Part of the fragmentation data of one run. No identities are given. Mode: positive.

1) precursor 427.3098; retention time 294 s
410.2841:48 409.2810:140 172.1410:133 171.1373:999

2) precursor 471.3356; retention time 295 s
471.3334:32 469.1989:31 454.3089:48 453.3045:155 172.1407:130 171.1376:999

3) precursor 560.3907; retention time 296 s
558.3849:376 542.3640:49 541.3589:184 177.1125:30 172.1412:93 171.1376:999 133.0860:56 89.0596:37

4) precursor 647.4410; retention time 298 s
647.4420:256 630.4170:61 629.4095:197 172.1419:100 171.1377:999 133.0854:90 89.0609:63

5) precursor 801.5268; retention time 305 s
801.5249:43 799.5120:52 414.2703:60 413.2657:286 412.2537:255 411.2507:999 391.2831:45

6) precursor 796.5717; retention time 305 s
413.2637:85 412.2546:191 411.2505:999 408.3067:45 407.2993:110 406.2954:409 391.2835:77 390.2716:79 389.2689:303 373.2708:60 372.2632:125 371.2581:463 355.2635:46 353.2479:62 326.2562:51 325.2526:166

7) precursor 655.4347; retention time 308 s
655.4318:292 653.2820:221 637.3341:69 481.2717:73 411.2542:67 390.2694:135 389.2699:339 373.2693:101 372.2599:369 371.2586:999 363.7260:73 357.1443:109 353.2545:210 353.1735:133 344.1432:94 343.1304:80 326.2605:84 325.2520:348 323.2603:80 313.2134:65 295.2065:80 292.7076:86 241.1290:65 229.1599:90 213.1656:80 211.1147:69 207.2154:79 175.0942:69 165.1205:69 147.1156:65 137.0459:67 111.1149:67 109.1011:65 102.0665:79 98.9858:135 79.0551:73

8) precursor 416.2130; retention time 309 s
416.2090:64 391.1449:32 356.2681:30 282.1478:33 221.1547:56 135.0801:147 120.0888:151 119.0850:999

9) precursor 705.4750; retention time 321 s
375.2895:118 374.2762:143 373.2737:601 358.2817:185 357.2799:999 356.2650:238 355.2621:800 339.2706:81 338.2561:58 337.2531:382 320.2450:36 319.2513:54 267.2139:39 261.1794:46 259.1705:37 247.1678:90 243.1727:55 230.1609:52 215.1797:55 213.1618:77 211.1489:38 201.1628:57 199.1484:51 195.1428:37 187.1540:35 185.1347:38 177.1632:31 175.1487:85 173.1375:41 167.1063:58 161.1340:57 159.1178:57 145.1002:41 135.1153:66 133.0976:36 131.0892:32

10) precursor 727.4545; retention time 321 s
725.3361:72 724.3292:61 619.0446:31 455.9663:33 433.2960:110 416.2846:143 415.2812:573 414.2691:433 413.2671:999 411.3309:43 358.2859:38 357.2714:41 337.2383:45 323.2591:57 177.1112:78 133.0844:55 124.0793:30

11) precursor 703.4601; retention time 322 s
375.2836:56 374.2787:209 373.2726:999 358.2839:67 357.2781:454 356.2670:206 355.2620:884 339.2652:44 338.2527:123 337.2537:315 320.2435:36 313.2180:35 285.2234:49 247.1707:36 245.1545:33 229.1604:75 225.1618:55 221.1536:50 215.1808:45 213.1694:58 211.1497:98 207.1426:30 199.1460:46 197.1299:33 175.1483:46 173.1299:66 171.1137:41 161.1361:43 159.1155:34 147.1166:40 133.0999:50 121.1012:41

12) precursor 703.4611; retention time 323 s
423.1706:38 405.1576:45 375.2834:45 374.2756:269 373.2728:899 358.2840:83 357.2785:292 356.2664:245 355.2633:999 339.2755:46 338.2560:71 337.2503:337 320.2419:44 319.2441:53 303.2305:48 299.1943:36 263.1830:41 261.1855:43 259.1707:39 247.1685:45 243.1743:35 227.1777:37 227.1411:35 225.1642:38 221.1526:89 213.1636:89 211.1488:54 201.1639:49 195.1379:34 189.1652:40 173.1335:32 167.0911:36 161.1329:44 147.1156:61 135.1171:62 133.1059:36

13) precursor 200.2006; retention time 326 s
200.2022:999 176.9717:60

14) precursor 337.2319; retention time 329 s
335.3013:317 335.2163:999 335.1713:841 319.1985:317 279.1508:587 265.1956:428 263.9851:444 241.0858:301 234.1904:317 229.1085:444 225.0541:349 219.1742:856 201.1279:381 197.0250:349 195.1271:507 189.1270:412 185.0452:476 171.1463:571 152.0807:412

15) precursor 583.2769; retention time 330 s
583.2780:546 581.2933:999 563.2183:56 523.9485:42 523.2479:167 522.2817:58 521.2676:370 521.0341:41 499.2687:40 497.1570:38 463.2367:196 462.2607:71 461.2543:97 417.3533:37 403.2017:74 343.1804:77 338.2332:37 289.0885:34 275.1527:39 261.1793:42 252.2010:37 227.2028:40 201.1647:124 199.1750:40 199.1393:46 192.0607:37 183.0764:34 169.8038:35 161.1308:89 158.1051:34 147.1183:38 145.1011:43 133.0884:90 131.0822:47 122.1053:61 81.0677:45

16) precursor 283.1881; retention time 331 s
283.1899:999 281.1955:112 246.9931:122 240.2400:93 235.1394:58 219.1314:96 201.1563:96 196.0555:96 172.9526:77 168.0943:74 167.1435:135 166.1621:74 163.1532:86 161.1358:102 141.1181:90 136.9286:96 135.1152:70 133.0804:51 119.0828:131 95.0849:64 84.9636:128 83.0838:70

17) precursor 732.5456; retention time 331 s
732.5530:999 730.4457:217 720.9471:245 715.5106:282 657.3130:324 619.3554:162 542.0256:162 503.2693:166 500.2935:171 428.2072:157 405.1633:157 381.2442:171 357.2061:439 349.6910:148 321.2441:148 298.2137:222 297.1818:449 281.1716:171 271.1444:185 241.1100:162 235.1343:153 234.1774:157 233.1771:236 207.0553:194 205.1437:185 197.1311:166 175.1412:305 170.0919:162 141.1304:176 141.0759:162 133.0882:199 131.0702:416 117.0933:296 93.0699:185 90.0654:148 85.1013:194

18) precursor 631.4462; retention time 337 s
631.4500:150 614.4158:43 613.4153:124 200.1723:121 199.1688:999 133.0853:75 89.0591:63

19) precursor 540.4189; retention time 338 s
538.2626:32 526.3656:74 525.3662:152 200.1735:105 199.1691:999 89.0594:66

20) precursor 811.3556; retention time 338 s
809.5876:365 809.4941:730 809.4010:451 808.5509:709 807.5510:784 753.3420:526 752.3515:945 751.3572:892 732.3417:516 727.3635:430 676.0436:473 670.9977:387 633.2869:376 632.3098:558 573.2944:365 572.2727:526 516.2934:376 492.7564:430 451.2525:451 437.1914:602 419.1775:999 405.2347:387 365.1628:526 323.2604:365 312.2070:505 251.1771:441 200.1723:355 199.1729:838 171.0779:376 157.0986:548 153.0930:419 149.1337:397 134.0937:355 133.0867:397 89.0586:698 83.0764:344

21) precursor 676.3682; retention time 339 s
676.3663:42 674.4687:644 659.4366:45 658.4470:76 657.4288:140 597.9083:30 582.8064:39 539.2815:31 501.0495:36 451.2334:42 368.2032:43 367.1931:53 364.1775:32 359.2225:39 351.1758:60 350.1851:49 349.1892:177 341.2766:36 301.2582:30 299.2003:120 200.1716:150 199.1695:999 177.1116:129 144.0762:38 133.0856:141 89.0597:60

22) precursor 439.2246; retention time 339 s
437.2490:834 437.1956:145 423.3408:220 420.1822:81 419.1823:153 415.1947:124 399.6926:110 391.1504:96 383.1422:72 381.9722:75 380.2099:168 379.2501:142 379.2080:318 378.2379:107 371.1568:96 334.0238:81 322.1270:78 319.1901:628 317.2092:113 266.7749:84 262.1756:69 249.1885:72 200.1691:98 199.1689:999 198.9567:69 180.9963:133 177.1605:113 149.1355:75 136.1164:75 135.1171:101 131.0732:90 121.1033:104 115.0716:87 112.0400:101 99.1154:87 89.0502:84

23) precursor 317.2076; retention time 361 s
317.2058:999 309.1396:42 299.1300:68 289.2207:81 254.2447:149 243.0240:71 241.1038:73 212.2189:60 205.1940:63 191.0253:81 183.1426:94 167.7930:71 167.1447:71 161.0621:55 138.0507:55 109.1017:55 95.0804:58 93.0713:76

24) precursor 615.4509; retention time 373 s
615.4505:123 598.4257:35 597.4214:110 228.2036:139 227.2005:999 133.0858:58 89.0599:47

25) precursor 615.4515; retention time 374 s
615.4512:193 598.4241:61 597.4216:173 228.2039:152 227.2005:999 177.1119:31 133.0856:48 89.0600:50

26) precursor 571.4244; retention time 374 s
571.4239:83 554.3975:41 553.3951:142 228.2038:140 227.2005:999 133.0858:38 89.0594:39

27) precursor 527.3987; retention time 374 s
527.3995:46 510.3744:42 509.3677:147 228.2038:142 227.2005:999 133.0855:36

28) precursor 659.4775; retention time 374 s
659.4773:181 642.4493:36 641.4472:98 228.2036:141 227.2005:999 133.0855:69 89.0597:58

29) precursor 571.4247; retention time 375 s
571.4241:135 554.3987:64 553.3955:208 228.2038:149 227.2004:999 133.0855:46 89.0596:40

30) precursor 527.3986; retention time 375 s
527.3980:49 510.3722:43 509.3683:141 228.2035:142 227.2003:999 133.0855:33 89.0597:31

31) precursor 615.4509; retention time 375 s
615.4506:120 598.4244:38 597.4201:106 228.2035:141 227.2003:999 133.0854:46 89.0595:49

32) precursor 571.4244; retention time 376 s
571.4245:102 554.3974:54 553.3945:158 228.2038:147 227.2004:999 133.0860:41 89.0598:42

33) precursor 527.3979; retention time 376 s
527.3988:49 510.3712:40 509.3684:149 228.2037:147 227.2004:999 133.0857:34 89.0599:32

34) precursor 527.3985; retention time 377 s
527.3995:44 510.3710:49 509.3678:153 228.2035:150 227.2005:999 133.0853:34 89.0598:35

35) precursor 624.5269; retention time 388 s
622.0291:180 324.2589:205 323.2557:999

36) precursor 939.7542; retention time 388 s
641.4954:86 640.4913:390 640.4240:34 639.4890:999 376.2467:42 375.2408:186 358.2348:87 357.2310:443 345.2393:113 340.2233:71 339.2206:387 321.2104:85

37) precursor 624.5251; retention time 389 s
622.0292:374 324.2588:191 323.2552:999

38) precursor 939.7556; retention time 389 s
641.4915:106 640.4916:396 639.4889:999 376.2447:41 375.2421:218 358.2343:117 357.2317:545 345.2374:186 340.2253:97 339.2213:480 321.2096:101

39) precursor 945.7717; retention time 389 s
646.5070:81 645.5054:156 643.4795:31 641.4989:51 640.4960:59 346.2411:164 345.2376:999

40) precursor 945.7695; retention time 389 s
646.5018:40 645.5025:181 643.4798:37 641.4951:58 640.4883:56 358.2381:35 346.2407:187 345.2377:999 340.2229:49 339.2176:41

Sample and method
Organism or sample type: Homo sapiens
Instrument: maXis impact HD
Preparation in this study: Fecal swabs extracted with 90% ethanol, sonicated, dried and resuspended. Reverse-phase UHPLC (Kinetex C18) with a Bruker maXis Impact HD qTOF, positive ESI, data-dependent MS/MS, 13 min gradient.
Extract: 90% ethanol-water
Material: stool (fecal swab)
Method: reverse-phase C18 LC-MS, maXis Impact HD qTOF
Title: American Gut Phase 1 - Metabolomics
Repository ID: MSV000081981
